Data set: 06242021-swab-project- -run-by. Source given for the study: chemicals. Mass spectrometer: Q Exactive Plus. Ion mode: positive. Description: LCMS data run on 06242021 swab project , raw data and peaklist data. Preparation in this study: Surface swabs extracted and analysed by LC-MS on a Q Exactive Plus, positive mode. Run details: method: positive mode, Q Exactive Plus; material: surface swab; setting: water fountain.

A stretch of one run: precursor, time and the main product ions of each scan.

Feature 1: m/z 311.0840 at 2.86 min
#1 66.9107|33
#2 67.0552|39
#3 69.0708|43
#4 71.0499|55
#5 76.0169|35
#6 81.0704|70
#7 93.0703|40
#8 95.0495|43
#9 95.0858|34
#10 99.0442|37
#11 107.0862|40
#12 109.0652|39
#13 109.1015|41
#14 121.1010|58
#15 123.0443|40
#16 125.0961|47
#17 127.0751|44
#18 149.0959|37
#19 167.1071|35
#20 181.0499|44
#21 209.1171|40
#22 247.0264|100
#23 293.1366|64

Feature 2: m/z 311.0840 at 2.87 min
#1 69.0343|52
#2 69.0707|37
#3 71.0495|35
#4 71.0862|43
#5 77.0777|30
#6 81.0706|55
#7 93.0704|68
#8 95.0501|44
#9 95.0860|100
#10 97.0654|37
#11 99.0444|62
#12 105.0701|42
#13 107.0855|60
#14 109.1013|41
#15 125.0597|42
#16 147.1173|38
#17 149.0966|44
#18 204.9329|34
#19 211.9725|37
#20 247.0245|72
#21 293.1360|48

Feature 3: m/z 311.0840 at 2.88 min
#1 55.0549|73
#2 59.0611|88
#3 67.0548|70
#4 69.0704|86
#5 70.8924|51
#6 81.0706|100
#7 93.0702|78
#8 95.0865|58
#9 97.0654|66
#10 99.0445|75
#11 107.0857|72
#12 109.0650|53
#13 135.0802|60
#14 144.9874|61
#15 153.0904|57
#16 194.0205|60
#17 247.0258|88
#18 293.1373|94

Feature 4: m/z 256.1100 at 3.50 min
#1 57.0706|15
#2 69.0705|19
#3 83.0862|7
#4 96.0062|5
#5 109.0822|5
#6 114.0723|100

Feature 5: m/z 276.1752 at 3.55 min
#1 107.0495|100
#2 108.0528|87
#3 169.0491|9
#4 170.0532|11
#5 253.0549|5

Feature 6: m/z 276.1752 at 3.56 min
#1 107.0494|100
#2 108.0528|86
#3 169.0491|9
#4 170.0535|8

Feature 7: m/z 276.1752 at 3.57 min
#1 107.0495|100
#2 108.0528|75
#3 169.0493|7
#4 170.0532|10
#5 253.0525|5

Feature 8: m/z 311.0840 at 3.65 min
#1 55.0550|76
#2 57.0708|47
#3 69.0343|46
#4 71.0499|53
#5 81.0704|94
#6 93.0704|64
#7 95.0497|69
#8 95.0861|94
#9 97.0651|58
#10 99.0444|78
#11 105.0339|74
#12 105.0702|56
#13 107.0854|63
#14 109.0650|60
#15 111.0805|50
#16 119.0859|47
#17 123.0806|72
#18 125.0600|85
#19 125.0962|81
#20 149.0962|54
#21 156.0113|52
#22 156.0765|61
#23 163.1120|79
#24 209.1170|100
#25 225.1123|50
#26 283.0263|66
#27 293.1758|84
#28 311.0819|78

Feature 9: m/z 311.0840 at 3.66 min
#1 59.0501|45
#2 67.0548|46
#3 69.0342|61
#4 69.0705|63
#5 71.0498|44
#6 79.0547|51
#7 81.0705|100
#8 93.0704|81
#9 95.0495|74
#10 95.0859|92
#11 97.0652|79
#12 105.0703|61
#13 107.0494|47
#14 107.0860|70
#15 109.0651|58
#16 109.1011|51
#17 119.0857|90
#18 121.1016|54
#19 123.0803|54
#20 125.0601|50
#21 125.0961|66
#22 135.1165|42
#23 145.1013|40
#24 155.1076|46
#25 209.1168|76
#26 225.1109|48
#27 293.1741|98
#28 311.0824|71

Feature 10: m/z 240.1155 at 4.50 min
#1 56.9656|5
#2 59.0499|87
#3 60.0533|35
#4 67.0550|5
#5 81.0706|5
#6 95.0497|6
#7 105.0339|92
#8 106.0372|100
#9 117.0917|4
#10 163.0756|29
#11 164.0788|96

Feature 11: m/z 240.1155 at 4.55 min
#1 59.0499|98
#2 60.0532|27
#3 75.9914|6
#4 85.9395|7
#5 85.9455|6
#6 95.0862|7
#7 105.0338|83
#8 106.0371|98
#9 137.8403|5
#10 163.0749|44
#11 164.0788|100
#12 229.1060|6

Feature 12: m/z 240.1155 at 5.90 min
#1 53.0393|7
#2 54.0085|5
#3 56.9656|5
#4 57.0707|5
#5 60.9583|5
#6 67.0549|6
#7 81.0705|6
#8 84.9413|5
#9 95.0495|9
#10 105.0338|100
#11 106.0371|26
#12 159.8498|6
#13 182.9957|7
#14 197.0119|8
#15 197.0453|7
#16 201.0056|25
#17 219.0151|7

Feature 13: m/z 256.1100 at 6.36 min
#1 55.0551|29
#2 57.0708|47
#3 60.0815|100
#4 69.0703|38
#5 71.0860|54
#6 81.0701|46
#7 95.0859|62
#8 97.0653|61
#9 139.0608|30
#10 233.1552|29
#11 238.1883|47
#12 241.2404|29

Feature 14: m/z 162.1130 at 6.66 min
#1 60.0816|5
#2 103.0394|9
#3 105.0338|100
#4 138.9926|10
#5 162.1136|18

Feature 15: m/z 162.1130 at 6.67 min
#1 60.0814|8
#2 103.0395|7
#3 105.0339|100
#4 106.0735|7
#5 138.9929|6
#6 162.1128|13

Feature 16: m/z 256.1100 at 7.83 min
#1 55.0550|56
#2 57.0706|100
#3 69.0706|75
#4 71.0861|66
#5 81.0704|82
#6 83.0862|65
#7 88.0760|44
#8 95.0858|77
#9 227.9923|37
#10 239.1512|44

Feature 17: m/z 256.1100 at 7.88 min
#1 57.0706|100
#2 71.0862|48
#3 81.0704|57
#4 88.0759|84
#5 95.0857|70
#6 109.9355|32

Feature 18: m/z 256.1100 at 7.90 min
#1 50.0614|31
#2 55.0552|38
#3 57.0707|100
#4 63.9588|36
#5 67.0548|38
#6 69.0706|42
#7 81.0703|43
#8 83.0861|49
#9 88.0763|65
#10 95.0861|63
#11 147.9649|34
#12 148.0284|35

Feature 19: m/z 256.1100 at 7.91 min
#1 55.0549|46
#2 57.0706|100
#3 69.0705|52
#4 71.0861|54
#5 84.0105|38
#6 88.0761|75
#7 95.0856|67
#8 97.1013|38
#9 102.0920|51
#10 154.0047|42

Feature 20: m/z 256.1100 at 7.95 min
#1 57.0707|100
#2 66.0571|37
#3 67.0549|45
#4 68.9840|38
#5 69.0705|52
#6 72.8755|39
#7 81.0704|42
#8 88.0763|82
#9 95.0855|65
#10 108.0889|45
#11 137.8818|36

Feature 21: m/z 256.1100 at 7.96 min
#1 55.0548|54
#2 57.0705|54
#3 81.0704|62
#4 95.0859|100
#5 97.1011|64
#6 192.0333|49
#7 215.0076|46

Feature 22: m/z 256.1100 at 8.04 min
#1 55.0551|57
#2 60.0452|100
#3 67.0552|52
#4 69.0707|77
#5 83.0862|65
#6 88.0763|74
#7 93.0702|55
#8 95.0860|50
#9 97.1019|75
#10 156.8413|51
#11 157.0890|53
#12 195.7897|67
#13 239.1495|55

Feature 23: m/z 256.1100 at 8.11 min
#1 57.0707|72
#2 60.0451|100
#3 65.9154|28
#4 67.0547|34
#5 69.0706|51
#6 71.0863|35
#7 74.9608|26
#8 81.0704|40
#9 81.9930|28
#10 88.0761|43
#11 95.0861|29
#12 116.1068|29
#13 123.8402|27
#14 160.1054|30

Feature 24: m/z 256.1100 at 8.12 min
#1 57.0705|100
#2 60.0450|76
#3 60.0819|29
#4 66.8856|42
#5 69.0706|39
#6 71.0860|55
#7 81.0701|39
#8 85.9373|36
#9 88.0757|43
#10 131.1435|33
#11 159.8182|48
#12 215.8894|34

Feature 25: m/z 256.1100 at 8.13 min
#1 55.0550|24
#2 57.0707|100
#3 60.0451|61
#4 67.0550|37
#5 69.0704|24
#6 71.0862|41
#7 81.0703|23
#8 124.1190|25

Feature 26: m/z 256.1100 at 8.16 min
#1 57.0705|100
#2 67.0545|38
#3 71.0863|43
#4 95.0860|41
#5 107.9746|32
#6 149.1084|33
#7 165.9001|36
#8 201.0817|31
#9 205.8573|36
#10 247.8329|35

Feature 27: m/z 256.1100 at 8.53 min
#1 55.0550|74
#2 57.0708|91
#3 69.0704|100
#4 71.0863|62
#5 74.9019|53
#6 88.0758|72
#7 89.0820|48
#8 95.0861|87
#9 109.1009|63
#10 215.0682|64

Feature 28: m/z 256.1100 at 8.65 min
#1 57.0705|100
#2 71.0859|45
#3 82.0721|41
#4 88.0755|47
#5 89.0601|60
#6 95.0860|57

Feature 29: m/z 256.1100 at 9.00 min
#1 51.0571|61
#2 57.0706|100
#3 67.0550|89
#4 88.0762|74
#5 89.0596|62
#6 95.0862|79
#7 211.0812|73
#8 215.0684|68
#9 220.8570|70
#10 239.1489|88
#11 244.7839|72

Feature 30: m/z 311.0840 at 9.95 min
#1 108.0449|13
#2 156.0116|16
#3 156.0766|32
#4 204.9350|5
#5 311.0805|100
